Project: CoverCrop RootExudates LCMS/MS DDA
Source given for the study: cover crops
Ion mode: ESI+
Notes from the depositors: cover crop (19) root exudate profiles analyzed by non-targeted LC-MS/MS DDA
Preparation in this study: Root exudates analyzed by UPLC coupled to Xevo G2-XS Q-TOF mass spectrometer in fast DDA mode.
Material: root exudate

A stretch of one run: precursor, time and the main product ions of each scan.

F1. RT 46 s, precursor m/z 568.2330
mz & rel. int. \\
244.153 & 999 \\
550.250 & 719 \\
551.241 & 577 \\
178.126 & 540 \\
406.116 & 478 \\
419.115 & 478 \\
532.246 & 424 \\
244.160 & 377 \\
262.174 & 356 \\
550.237 & 275 \\
404.210 & 250 \\
388.209 & 228 \\
383.974 & 206 \\
514.221 & 158 \\
307.008 & 152 \\
245.166 & 147 \\
374.789 & 147 \\
226.149 & 141 \\
403.908 & 136 \\
522.022 & 136 \\
226.140 & 132 \\
167.051 & 130 \\

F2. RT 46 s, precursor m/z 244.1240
mz & rel. int. \\
96.046 & 999 \\
97.030 & 336 \\
144.067 & 315 \\
226.146 & 176 \\
127.044 & 157 \\
115.038 & 107 \\
162.074 & 76 \\
112.111 & 69 \\
98.063 & 56 \\
69.036 & 55 \\
178.125 & 54 \\
85.032 & 48 \\
112.117 & 46 \\
145.052 & 46 \\
83.088 & 46 \\
83.080 & 45 \\
144.079 & 42 \\
98.028 & 34 \\
178.118 & 34 \\
115.046 & 32 \\
82.068 & 31 \\
127.032 & 29 \\

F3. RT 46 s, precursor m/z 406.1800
mz & rel. int. \\
244.155 & 999 \\
162.078 & 115 \\
144.067 & 111 \\
245.160 & 109 \\
226.144 & 65 \\
142.121 & 39 \\
388.196 & 31 \\

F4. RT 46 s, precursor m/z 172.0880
mz & rel. int. \\
70.066 & 999 \\
81.055 & 140 \\
71.929 & 135 \\
140.085 & 105 \\
96.045 & 85 \\
126.111 & 79 \\
112.095 & 74 \\
81.045 & 73 \\
130.988 & 73 \\
138.069 & 72 \\
69.039 & 70 \\
114.105 & 70 \\
157.072 & 61 \\
157.087 & 61 \\
138.075 & 59 \\
140.078 & 59 \\
112.090 & 58 \\
112.960 & 56 \\
128.063 & 56 \\
124.022 & 53 \\
129.045 & 53 \\
138.053 & 53 \\

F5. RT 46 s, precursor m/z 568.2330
mz & rel. int. \\
244.161 & 999 \\
550.242 & 840 \\
551.238 & 710 \\
262.175 & 699 \\
244.151 & 534 \\
178.126 & 494 \\
550.262 & 455 \\
262.162 & 279 \\
419.115 & 258 \\
551.264 & 205 \\
550.279 & 201 \\
386.102 & 173 \\
388.207 & 162 \\
175.115 & 151 \\
178.133 & 147 \\
208.133 & 134 \\
406.208 & 134 \\
179.125 & 129 \\
266.071 & 129 \\
127.036 & 123 \\
129.106 & 123 \\
245.161 & 123 \\

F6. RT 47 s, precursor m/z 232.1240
mz & rel. int. \\
214.146 & 999 \\
114.057 & 557 \\
132.066 & 412 \\
85.031 & 165 \\
72.048 & 142 \\
83.084 & 128 \\
72.042 & 70 \\
133.070 & 60 \\
215.145 & 49 \\
83.090 & 42 \\
115.036 & 28 \\
196.138 & 28 \\
196.127 & 25 \\
115.060 & 22 \\
178.122 & 22 \\

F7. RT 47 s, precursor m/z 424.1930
mz & rel. int. \\
244.153 & 999 \\
406.208 & 756 \\
245.156 & 225 \\
262.170 & 118 \\
262.160 & 100 \\
127.043 & 75 \\
262.148 & 53 \\
226.139 & 50 \\
317.976 & 50 \\
407.205 & 47 \\
162.085 & 44 \\
376.890 & 41 \\
286.106 & 36 \\
73.031 & 34 \\
102.057 & 34 \\
243.305 & 34 \\
389.196 & 33 \\
262.063 & 31 \\
96.049 & 30 \\
259.062 & 30 \\
189.085 & 28 \\
388.184 & 28 \\

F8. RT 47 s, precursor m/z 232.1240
mz & rel. int. \\
214.144 & 999 \\
132.065 & 440 \\
114.053 & 285 \\
72.046 & 251 \\
85.028 & 138 \\
132.072 & 114 \\
83.086 & 107 \\
215.149 & 55 \\
83.090 & 38 \\
146.085 & 33 \\
85.035 & 30 \\
196.137 & 30 \\
197.136 & 28 \\
112.112 & 27 \\
102.058 & 25 \\
133.067 & 25 \\
89.942 & 24 \\
115.057 & 22 \\
146.988 & 21 \\

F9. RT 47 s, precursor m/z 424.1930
mz & rel. int. \\
244.151 & 999 \\
244.161 & 847 \\
406.212 & 696 \\
226.145 & 265 \\
245.159 & 187 \\
112.108 & 181 \\
406.226 & 165 \\
69.006 & 147 \\
407.199 & 135 \\
104.044 & 95 \\
112.117 & 95 \\
274.091 & 89 \\
245.171 & 86 \\
360.989 & 81 \\
406.188 & 75 \\
100.114 & 72 \\
109.027 & 69 \\
170.111 & 69 \\
351.086 & 69 \\
263.113 & 66 \\
277.099 & 66 \\
204.077 & 63 \\

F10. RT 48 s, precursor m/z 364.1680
mz & rel. int. \\
214.145 & 999 \\
232.155 & 218 \\
132.069 & 186 \\
233.175 & 175 \\
100.111 & 112 \\
346.185 & 105 \\
276.952 & 74 \\
196.138 & 59 \\
73.035 & 54 \\
115.044 & 50 \\
189.047 & 47 \\
232.056 & 44 \\
346.197 & 42 \\
232.167 & 41 \\
129.920 & 39 \\
145.965 & 39 \\
96.044 & 36 \\
249.021 & 36 \\
110.102 & 35 \\
329.066 & 33 \\
114.054 & 32 \\
114.062 & 32 \\

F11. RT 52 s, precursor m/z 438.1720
mz & rel. int. \\
258.135 & 999 \\
420.196 & 451 \\
158.047 & 256 \\
259.143 & 222 \\
329.094 & 210 \\
300.144 & 138 \\
420.183 & 134 \\
241.086 & 109 \\
139.942 & 104 \\
308.165 & 86 \\
402.181 & 78 \\
276.141 & 75 \\
305.012 & 75 \\
377.086 & 75 \\
171.006 & 72 \\
176.061 & 72 \\
205.014 & 72 \\
263.170 & 72 \\
73.027 & 69 \\
245.156 & 69 \\
267.049 & 69 \\
177.015 & 63 \\

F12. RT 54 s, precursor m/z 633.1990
mz & rel. int. \\
523.917 & 999 \\
461.864 & 780 \\
394.040 & 621 \\
362.024 & 451 \\
499.819 & 280 \\
475.983 & 268 \\
354.935 & 232 \\
474.979 & 232 \\
84.078 & 219 \\
423.994 & 219 \\
437.032 & 219 \\
453.143 & 219 \\
